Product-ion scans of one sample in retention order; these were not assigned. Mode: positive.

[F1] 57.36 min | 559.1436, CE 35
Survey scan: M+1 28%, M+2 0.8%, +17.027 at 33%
# above 33% of base peak
515.0309 / 540.3201 / 541.2481
# 8-33%
312.0489 / 349.2153 / 395.0087 / 458.2089 / 500.1046 / 513.3206 / 522.1063 / 523.1158 / 527.3824 / 535.9122 / 544.9491
# below 8%
331.1334 / 359.3530 / 371.3434 / 381.1647 / 473.3065 / 505.3511 / 515.7761 / 550.0967

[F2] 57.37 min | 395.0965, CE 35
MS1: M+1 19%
# above 33% of base peak
146.9649
# 8-33%
291.1539 / 377.0881
# below 8%
118.9424 / 127.0244 / 164.9897 / 231.0517

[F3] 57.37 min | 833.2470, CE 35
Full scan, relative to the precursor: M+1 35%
# above 33% of base peak
271.1077 / 519.1628
# 8-33%
433.1187
# below 8%
313.2358 / 520.2313 / 585.3231 / 814.7244 / 815.4814

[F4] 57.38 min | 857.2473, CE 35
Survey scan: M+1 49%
# above 33% of base peak
271.0979 / 519.1752 / 839.1838
# 8-33%
573.3085 / 591.3400 / 813.2949 / 821.3254
# below 8%
313.1988 / 321.2178 / 367.1818 / 393.2445 / 433.1820 / 501.2097 / 551.2588 / 555.2563 / 569.2145 / 609.3135 / 731.3330 / 771.2550 / 802.7814 / 803.4391

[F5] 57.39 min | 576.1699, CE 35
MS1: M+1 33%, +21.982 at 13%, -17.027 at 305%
# above 33% of base peak
395.1345
# 8-33%
447.1334 / 465.0886 / 557.3207 / 558.4801
# below 8%
327.2252 / 429.0575 / 434.2559 / 451.4361 / 467.9135 / 515.3712 / 517.6144 / 521.5516 / 528.1568 / 531.3285 / 539.4011 / 559.4955 / 560.1046

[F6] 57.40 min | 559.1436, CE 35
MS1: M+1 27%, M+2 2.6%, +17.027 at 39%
# above 33% of base peak
540.2560 / 541.2913
# 8-33%
263.0908 / 281.2236 / 293.1671 / 379.3417 / 395.1922 / 397.2046 / 406.8587 / 414.3990 / 514.4281 / 520.7419 / 523.2710 / 530.6884 / 547.2787 / 550.3420
# below 8%
315.2787 / 328.8726 / 373.4564 / 434.0983 / 459.1862 / 525.2197

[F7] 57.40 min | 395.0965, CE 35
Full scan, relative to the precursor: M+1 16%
# above 33% of base peak
146.9517
# 8-33%
291.0805 / 377.1242
# below 8%
119.0180 / 126.9574 / 165.0193 / 231.0610

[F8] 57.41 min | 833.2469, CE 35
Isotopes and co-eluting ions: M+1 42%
# above 33% of base peak
271.0840 / 519.1276
# 8-33%
585.3492
# below 8%
313.1875 / 433.0353 / 475.2168 / 520.1526 / 815.2504

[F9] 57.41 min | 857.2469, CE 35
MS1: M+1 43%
# above 33% of base peak
271.0625 / 519.1312 / 839.1655
# 8-33%
591.2450 / 821.2825
# below 8%
313.1482 / 321.2357 / 367.2201 / 433.1207 / 475.1783 / 483.1995 / 501.0433 / 551.1689 / 555.2736 / 561.1257 / 569.2304 / 573.3570 / 609.2845 / 771.0574 / 803.3383 / 812.7647 / 813.4140

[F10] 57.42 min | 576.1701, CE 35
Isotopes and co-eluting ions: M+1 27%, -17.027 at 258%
# above 33% of base peak
395.2542
# 8-33%
557.2582 / 558.3817
# below 8%
164.9922 / 255.0162 / 291.0935 / 349.7552 / 359.0343 / 384.3596 / 406.1112 / 449.1641 / 465.1472 / 471.2297 / 497.5549 / 529.4075 / 531.3981 / 532.1378 / 533.5598 / 540.3239 / 544.9074 / 546.3624 / 567.1725

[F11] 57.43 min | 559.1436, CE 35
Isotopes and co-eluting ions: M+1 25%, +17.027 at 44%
# above 33% of base peak
541.4434
# 8-33%
325.3883 / 379.0951 / 395.3604 / 409.2775 / 435.3322 / 473.2148 / 478.4387 / 484.3555 / 494.5878 / 499.5097 / 507.2140 / 513.2633 / 515.4036 / 522.3581 / 523.3925 / 526.2003 / 540.4774 / 549.3660
# below 8%
418.3568 / 477.1122 / 510.0855

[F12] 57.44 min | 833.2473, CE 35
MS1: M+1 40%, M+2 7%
# above 33% of base peak
271.0580 / 519.1642
# 8-33%
585.1973
# below 8%
313.1516 / 367.3042 / 433.1423 / 520.2529 / 561.1586 / 567.1524 / 815.3066

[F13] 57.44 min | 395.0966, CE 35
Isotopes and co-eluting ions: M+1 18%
# above 33% of base peak
146.9491
# 8-33%
291.1695 / 377.1460
# below 8%
119.0715 / 127.0266 / 165.1118 / 231.1251

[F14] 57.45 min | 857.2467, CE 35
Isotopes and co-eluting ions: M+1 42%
# above 33% of base peak
271.0653 / 519.1713 / 839.1552
# 8-33%
573.2336 / 591.2504 / 821.2696
# below 8%
313.2103 / 321.0984 / 367.1918 / 433.1540 / 475.1411 / 501.2570 / 551.3558 / 555.2828 / 561.2291 / 569.2068 / 609.2601 / 633.3580 / 771.3300 / 785.3306 / 803.2708 / 813.3716

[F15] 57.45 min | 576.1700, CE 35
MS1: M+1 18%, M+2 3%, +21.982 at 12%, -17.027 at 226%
# above 33% of base peak
395.2509
# 8-33%
557.4122 / 558.2673
# below 8%
255.1489 / 273.3019 / 291.0035 / 317.0051 / 434.1361 / 436.4814 / 447.3240 / 465.2587 / 470.6503 / 480.9120 / 497.1129 / 501.1940 / 529.6832 / 531.5488 / 540.7021 / 552.1114 / 558.9429 / 560.2242 / 566.7927

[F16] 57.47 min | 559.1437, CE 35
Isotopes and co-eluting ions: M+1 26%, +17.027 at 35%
# above 33% of base peak
540.3996 / 541.3765 / 550.4725
# 8-33%
185.1274 / 296.2059 / 351.2358 / 411.2662 / 421.3380 / 429.3893 / 445.0104 / 468.4841 / 484.5768 / 492.9120 / 495.6648 / 512.8560 / 519.2491 / 520.2327 / 523.4916 / 529.2964 / 530.3433 / 538.4263 / 544.3350

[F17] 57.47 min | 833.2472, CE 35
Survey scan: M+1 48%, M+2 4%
# above 33% of base peak
271.0895 / 519.1642
# 8-33%
585.3185
# below 8%
272.0339 / 313.2873 / 433.1503 / 520.1146 / 567.2438 / 584.4694 / 815.3849

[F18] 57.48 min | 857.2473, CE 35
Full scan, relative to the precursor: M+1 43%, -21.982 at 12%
# above 33% of base peak
271.0698 / 519.2262 / 839.3154
# 8-33%
573.3384 / 591.2814 / 813.3162 / 821.2370 / 838.6907
# below 8%
285.1181 / 313.1139 / 321.1032 / 367.1960 / 393.2188 / 433.1466 / 475.0132 / 501.0110 / 551.0997 / 555.2350 / 569.2032 / 609.1873 / 771.2962 / 803.3294

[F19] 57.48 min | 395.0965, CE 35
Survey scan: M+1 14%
# above 33% of base peak
146.9837
# 8-33%
291.0970 / 377.1122
# below 8%
118.9874 / 127.0192 / 165.0025 / 231.0638

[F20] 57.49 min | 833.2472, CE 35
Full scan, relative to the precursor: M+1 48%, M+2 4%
# above 33% of base peak
271.0569 / 519.1322
# 8-33%
272.1586 / 433.1675 / 520.1442 / 585.2386
# below 8%
567.2728 / 568.5494 / 586.2621 / 815.2534 / 816.3061

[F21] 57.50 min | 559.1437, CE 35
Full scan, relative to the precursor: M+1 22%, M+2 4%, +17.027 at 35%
# above 33% of base peak
540.3838 / 541.3705
# 8-33%
270.8931 / 293.3389 / 356.0942 / 382.3669 / 391.2690 / 395.2166 / 401.7336 / 416.2873 / 443.3315 / 452.4857 / 455.1413 / 494.7818 / 509.5482 / 512.6030 / 514.4955 / 523.3817 / 527.4261 / 531.1962 / 542.1098 / 545.1317

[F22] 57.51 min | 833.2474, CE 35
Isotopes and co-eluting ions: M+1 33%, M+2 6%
# above 33% of base peak
271.1582 / 519.1152
# 8-33%
585.3232
# below 8%
313.2181 / 349.0909 / 367.2097 / 433.1560 / 520.0712 / 567.2249 / 584.3527 / 814.1954 / 815.2692

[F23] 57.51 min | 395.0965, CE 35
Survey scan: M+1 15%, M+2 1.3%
# above 33% of base peak
146.9576
# 8-33%
291.1001 / 377.1048
# below 8%
119.0278 / 127.0232 / 165.0978 / 230.9387

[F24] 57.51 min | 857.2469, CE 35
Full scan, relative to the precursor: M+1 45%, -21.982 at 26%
# above 33% of base peak
271.0477 / 519.2290 / 839.1755
# 8-33%
573.1971 / 591.3673 / 609.3351 / 803.1764 / 813.0619 / 821.3652
# below 8%
313.2065 / 321.0286 / 367.2761 / 433.1714 / 475.1235 / 483.1722 / 495.3086 / 501.2953 / 551.3292 / 569.3003 / 699.3919 / 771.2896 / 785.3284

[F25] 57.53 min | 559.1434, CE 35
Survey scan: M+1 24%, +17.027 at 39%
# above 33% of base peak
540.2331 / 541.2859
# 8-33%
281.2500 / 361.1904 / 379.1682 / 394.6877 / 447.3838 / 450.4257 / 455.2147 / 497.1141 / 501.4929 / 514.9158 / 522.3281 / 523.3745 / 529.2061 / 545.4355
# below 8%
365.0625 / 489.2205 / 499.6703 / 505.5977 / 512.9175 / 543.1178

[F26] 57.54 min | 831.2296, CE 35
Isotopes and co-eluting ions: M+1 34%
# above 33% of base peak
271.0878 / 519.1296
# 8-33%
585.3967
# below 8%
272.1476 / 313.1923 / 349.2261 / 433.1850 / 501.0583 / 520.2151 / 567.3792 / 584.3079 / 814.3941 / 815.2738

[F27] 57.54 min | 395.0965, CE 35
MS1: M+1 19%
# above 33% of base peak
146.9413
# 8-33%
291.1004 / 377.1378
# below 8%
118.9462 / 127.0336 / 164.9670 / 231.0667

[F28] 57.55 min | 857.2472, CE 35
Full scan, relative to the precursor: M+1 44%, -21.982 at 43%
# above 33% of base peak
271.1225 / 519.1484 / 839.1971
# 8-33%
591.3006 / 821.2614
# below 8%
285.1232 / 313.1337 / 321.1323 / 367.2449 / 432.9151 / 475.2012 / 501.1873 / 555.2441 / 569.3069 / 573.2812 / 609.2382 / 633.2493 / 731.2285 / 771.2835 / 795.2745 / 803.2418 / 813.4658

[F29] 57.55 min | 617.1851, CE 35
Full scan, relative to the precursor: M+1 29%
# above 33% of base peak
598.4205 / 599.3395
# 8-33%
452.0485 / 573.2558 / 581.3453
# below 8%
300.8551 / 305.1263 / 332.8713 / 432.1501 / 441.3634 / 470.3174 / 528.0196 / 555.3101 / 558.4238 / 571.0852 / 572.4656 / 585.2365 / 586.4034 / 591.3925 / 594.4575 / 600.0587 / 607.6107

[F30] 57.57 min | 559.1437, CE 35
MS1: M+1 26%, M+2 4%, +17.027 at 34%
# above 33% of base peak
540.3637 / 541.3614
# 8-33%
256.1564 / 359.3138 / 377.2855 / 384.2126 / 390.8881 / 477.9608 / 514.4179 / 518.8441 / 523.5038 / 524.2733 / 531.2609 / 550.0620
# below 8%
229.1186 / 253.2695 / 271.2180 / 395.1916 / 455.1138 / 517.3856 / 530.3813 / 550.8126

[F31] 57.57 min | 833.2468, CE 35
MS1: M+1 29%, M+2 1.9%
# above 33% of base peak
271.1446 / 519.1414
# 8-33%
585.2833
# below 8%
301.1072 / 313.1209 / 367.2209 / 433.1989 / 520.3074 / 567.2121 / 584.2506 / 815.3704

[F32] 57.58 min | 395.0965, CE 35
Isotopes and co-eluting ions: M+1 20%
# above 33% of base peak
146.9572
# 8-33%
291.1446 / 377.0505
# below 8%
118.9708 / 127.0363 / 165.0630 / 231.1147

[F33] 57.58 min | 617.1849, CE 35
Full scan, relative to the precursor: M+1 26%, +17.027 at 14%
# above 33% of base peak
598.4373 / 599.3056
# 8-33%
305.2404 / 555.4584 / 573.2501 / 580.5803 / 581.4107
# below 8%
287.2521 / 299.1002 / 327.1805 / 351.1473 / 367.0555 / 452.3568 / 519.3262 / 525.5502 / 541.7850 / 554.3951 / 562.9037 / 571.0012 / 572.3033 / 589.1029 / 600.3351

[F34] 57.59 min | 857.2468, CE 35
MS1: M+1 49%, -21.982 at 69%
# above 33% of base peak
271.0698 / 519.2544 / 839.1719
# 8-33%
591.2690 / 609.1347 / 813.3911
# below 8%
313.1171 / 321.1042 / 367.1203 / 433.3222 / 501.2242 / 543.1623 / 551.2729 / 555.3148 / 561.5433 / 569.2486 / 573.3019 / 753.3282 / 771.2155 / 803.4403 / 820.8298 / 821.6066

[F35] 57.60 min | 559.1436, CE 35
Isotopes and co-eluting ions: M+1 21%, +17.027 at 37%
# above 33% of base peak
540.3882 / 541.3760
# 8-33%
271.2220 / 361.4476 / 374.1407 / 379.2463 / 394.2026 / 411.2771 / 415.3812 / 422.2341 / 485.3043 / 493.4692 / 513.2665 / 514.5803 / 515.3987 / 516.9249 / 522.4058 / 523.5751
# below 8%
231.1880 / 329.1595 / 408.1685 / 519.2932

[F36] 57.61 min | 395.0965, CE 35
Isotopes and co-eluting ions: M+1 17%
# above 33% of base peak
146.9790
# 8-33%
291.0790 / 377.1676
# below 8%
119.0312 / 127.0674 / 165.0588 / 231.0394

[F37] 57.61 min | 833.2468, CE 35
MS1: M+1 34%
# above 33% of base peak
271.1306 / 519.1350
# 8-33%
585.3498
# below 8%
272.1553 / 301.1977 / 313.1623 / 433.1090 / 474.9568 / 520.2590 / 567.4086 / 584.2925 / 814.3218 / 815.3433

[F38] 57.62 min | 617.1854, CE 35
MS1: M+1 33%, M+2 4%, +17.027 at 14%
# above 33% of base peak
598.3018 / 599.3810
# 8-33%
305.1986 / 572.3941 / 573.2580 / 594.5284
# below 8%
279.7304 / 354.3836 / 407.2103 / 434.4281 / 448.3436 / 454.2236 / 463.4023 / 493.9154 / 526.9106 / 527.6135 / 554.8306 / 555.4438 / 557.1597 / 580.3183 / 581.5462 / 585.2011

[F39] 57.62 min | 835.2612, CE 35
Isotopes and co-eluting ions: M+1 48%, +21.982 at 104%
# above 33% of base peak
271.0441 / 519.1761
# 8-33%
272.1135 / 433.2402 / 520.2597
# below 8%
312.9970 / 475.2567 / 501.1105 / 521.1267 / 586.3011 / 587.2890 / 749.2943 / 803.5712 / 816.3782 / 817.4527

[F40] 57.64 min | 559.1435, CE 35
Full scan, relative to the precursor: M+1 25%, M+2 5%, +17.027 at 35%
# above 33% of base peak
515.2305 / 540.4227 / 541.3708
# 8-33%
271.2520 / 303.2089 / 349.2173 / 351.2170 / 361.3979 / 379.2090 / 396.9018 / 416.1642 / 500.6940 / 509.7604 / 513.2978 / 523.2861 / 528.8181 / 539.4690
# below 8%
197.0530 / 201.0360 / 341.1824 / 536.8326 / 542.4366

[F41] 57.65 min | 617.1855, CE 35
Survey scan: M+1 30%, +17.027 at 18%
# above 33% of base peak
599.3841
# 8-33%
550.8321 / 572.2402 / 573.3831 / 589.4693 / 594.2758 / 598.3332
# below 8%
271.1171 / 287.2021 / 299.2138 / 384.4138 / 422.8874 / 497.2730 / 527.2800 / 531.4276 / 534.9775 / 555.3548 / 581.1895 / 585.6905 / 597.6826 / 600.4835 / 608.5993

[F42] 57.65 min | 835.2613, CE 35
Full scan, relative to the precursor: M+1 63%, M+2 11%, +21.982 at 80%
# above 33% of base peak
271.0830 / 519.1922
# 8-33%
272.0290 / 433.0898 / 520.1515
# below 8%
521.1926 / 586.4897 / 587.3594 / 749.2838 / 816.6107 / 817.3278

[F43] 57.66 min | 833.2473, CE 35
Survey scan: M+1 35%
# above 33% of base peak
271.0722 / 519.1031
# 8-33%
301.0658 / 302.1837 / 585.2606
# below 8%
272.0888 / 313.1904 / 349.3127 / 354.7852 / 367.1108 / 433.1584 / 445.3240 / 520.2142 / 567.3519 / 584.0966 / 597.2557 / 654.3041 / 815.3879

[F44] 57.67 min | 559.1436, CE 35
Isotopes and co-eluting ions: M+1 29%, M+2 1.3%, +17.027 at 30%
# above 33% of base peak
540.2815 / 541.3409
# 8-33%
208.9521 / 332.1553 / 394.8807 / 482.3847 / 497.2879 / 513.1158 / 514.7361 / 515.4332 / 522.4294 / 523.3922 / 531.1078
# below 8%
229.0467 / 257.0453 / 271.2189 / 379.1804 / 405.2404 / 436.4193 / 453.3417 / 513.9836 / 519.8845

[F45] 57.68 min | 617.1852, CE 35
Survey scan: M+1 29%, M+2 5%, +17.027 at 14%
# above 33% of base peak
573.2126 / 598.2828 / 599.4221
# 8-33%
271.1854 / 555.4897 / 581.2859 / 589.4062 / 595.0860
# below 8%
299.2042 / 317.2044 / 337.2656 / 415.3075 / 427.4055 / 454.2867 / 479.3753 / 532.0967 / 544.3552 / 551.2068 / 571.2768 / 572.3140 / 580.3287 / 582.8531

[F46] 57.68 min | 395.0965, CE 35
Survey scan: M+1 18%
# above 33% of base peak
146.9529
# 8-33%
291.1888 / 377.1024
# below 8%
118.9703 / 126.9684 / 165.0748 / 231.1024

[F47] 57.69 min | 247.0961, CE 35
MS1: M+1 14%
# above 33% of base peak
229.1688
# 8-33%
174.9788

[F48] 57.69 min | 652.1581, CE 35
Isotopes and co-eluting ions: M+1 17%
# above 33% of base peak
271.0520 / 519.1569
# 8-33%
272.0569 / 520.1461
# below 8%
403.1067 / 433.0742 / 475.1424 / 565.1972

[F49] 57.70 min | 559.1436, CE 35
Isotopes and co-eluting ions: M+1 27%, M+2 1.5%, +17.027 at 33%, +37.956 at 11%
# above 33% of base peak
540.3383 / 541.5871
# 8-33%
271.2100 / 299.3386 / 311.3312 / 367.2308 / 381.3956 / 395.0022 / 412.8651 / 430.3761 / 435.1348 / 443.6744 / 458.9475 / 470.4009 / 511.2492 / 513.0756 / 515.3394 / 523.4615 / 531.5308 / 534.0942 / 535.2475 / 540.9473

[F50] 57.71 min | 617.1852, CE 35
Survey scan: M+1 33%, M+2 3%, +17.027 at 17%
# above 33% of base peak
598.4046 / 599.4422
# 8-33%
299.2089 / 305.2260 / 427.2971 / 452.3109 / 479.2638 / 543.3318 / 557.4037 / 572.6861 / 573.4583 / 581.3395 / 594.6364
# below 8%
332.8603 / 448.1925 / 454.3169 / 493.8264 / 555.2989 / 570.3482 / 571.3403 / 574.4634 / 589.4661

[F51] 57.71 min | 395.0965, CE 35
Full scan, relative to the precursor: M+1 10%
# above 33% of base peak
146.9277
# 8-33%
291.0751 / 377.1376
# below 8%
119.0622 / 126.9969 / 164.9365 / 231.0453

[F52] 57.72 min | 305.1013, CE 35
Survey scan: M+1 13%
# above 33% of base peak
203.0002

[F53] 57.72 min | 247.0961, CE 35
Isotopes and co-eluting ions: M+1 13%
# above 33% of base peak
229.0779
# 8-33%
175.0000
# below 8%
211.0195

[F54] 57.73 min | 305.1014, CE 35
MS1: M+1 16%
# above 33% of base peak
203.0466

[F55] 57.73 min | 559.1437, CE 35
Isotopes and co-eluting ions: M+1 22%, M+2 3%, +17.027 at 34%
# above 33% of base peak
540.4153 / 541.4022
# 8-33%
208.9327 / 295.3503 / 435.4724 / 436.4568 / 457.4001 / 495.2971 / 513.0301 / 523.3668 / 543.1599
# below 8%
311.1296 / 340.6948 / 373.1758 / 377.0092 / 398.9576 / 455.1772 / 462.2211 / 471.3087 / 497.5408 / 532.8487 / 544.0568

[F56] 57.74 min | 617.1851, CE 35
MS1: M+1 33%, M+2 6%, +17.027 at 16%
# above 33% of base peak
573.4707 / 598.5015 / 599.3337
# 8-33%
479.2418 / 571.5216 / 580.4417 / 583.5638 / 589.2606 / 601.3275
# below 8%
271.2133 / 303.0421 / 440.7198 / 448.3535 / 454.3768 / 514.3408 / 530.3517 / 535.0715 / 572.4272 / 581.4017 / 585.4660 / 586.5757 / 597.2053

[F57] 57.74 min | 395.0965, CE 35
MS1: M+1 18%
# above 33% of base peak
146.9600
# 8-33%
291.1850 / 377.2543
# below 8%
119.0328 / 127.0373 / 165.0682 / 231.1016

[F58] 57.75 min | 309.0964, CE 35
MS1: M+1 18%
# above 33% of base peak
146.9499 / 291.2289
# 8-33%
206.1508
# below 8%
165.0077 / 203.0981 / 203.9251 / 205.0767 / 213.1135 / 263.2139 / 273.2263 / 281.2256 / 290.0605 / 300.1535

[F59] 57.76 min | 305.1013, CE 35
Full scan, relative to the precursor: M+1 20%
# above 33% of base peak
203.0109

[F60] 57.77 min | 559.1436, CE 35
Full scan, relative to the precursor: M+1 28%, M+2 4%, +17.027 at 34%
# above 33% of base peak
540.4683 / 541.4393
# 8-33%
175.0582 / 272.0665 / 300.3423 / 333.2726 / 356.0173 / 377.1818 / 522.3069 / 527.1822 / 537.4072 / 550.1473
# below 8%
245.3097 / 264.2026 / 353.1578 / 361.3984 / 364.9818 / 451.2886 / 489.1649 / 515.5714 / 543.4219 / 553.7155

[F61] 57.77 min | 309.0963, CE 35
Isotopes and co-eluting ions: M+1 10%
# above 33% of base peak
146.9628 / 291.1758
# 8-33%
206.0966
# below 8%
127.0180 / 165.0580 / 203.0623 / 204.0951 / 205.1067 / 213.1153 / 263.1523 / 273.0497 / 281.2087 / 300.1514

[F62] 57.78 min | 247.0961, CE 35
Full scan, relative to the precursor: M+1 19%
# above 33% of base peak
174.9972 / 229.0587

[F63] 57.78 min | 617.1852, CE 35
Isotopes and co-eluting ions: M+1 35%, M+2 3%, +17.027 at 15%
# above 33% of base peak
599.3163
# 8-33%
454.1953 / 479.3227 / 572.0076 / 573.4039 / 580.8383 / 585.4371 / 598.2847
# below 8%
270.9442 / 451.7506 / 452.4376 / 453.2578 / 471.3495 / 497.3918 / 515.5464 / 528.9094 / 577.4975 / 582.0253 / 583.3759 / 584.7265 / 589.4286 / 596.2500

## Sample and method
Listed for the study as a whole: Petroselinum crispum, blank sample
MS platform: LTQ-FT (Thermo Fisher Scientific)
Run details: organism: Petroselinum crispum; treatment: cultivation shelf grown, 34S labeled; cultivar: Paramount
Study: LC-MS analysis of parsley
Repository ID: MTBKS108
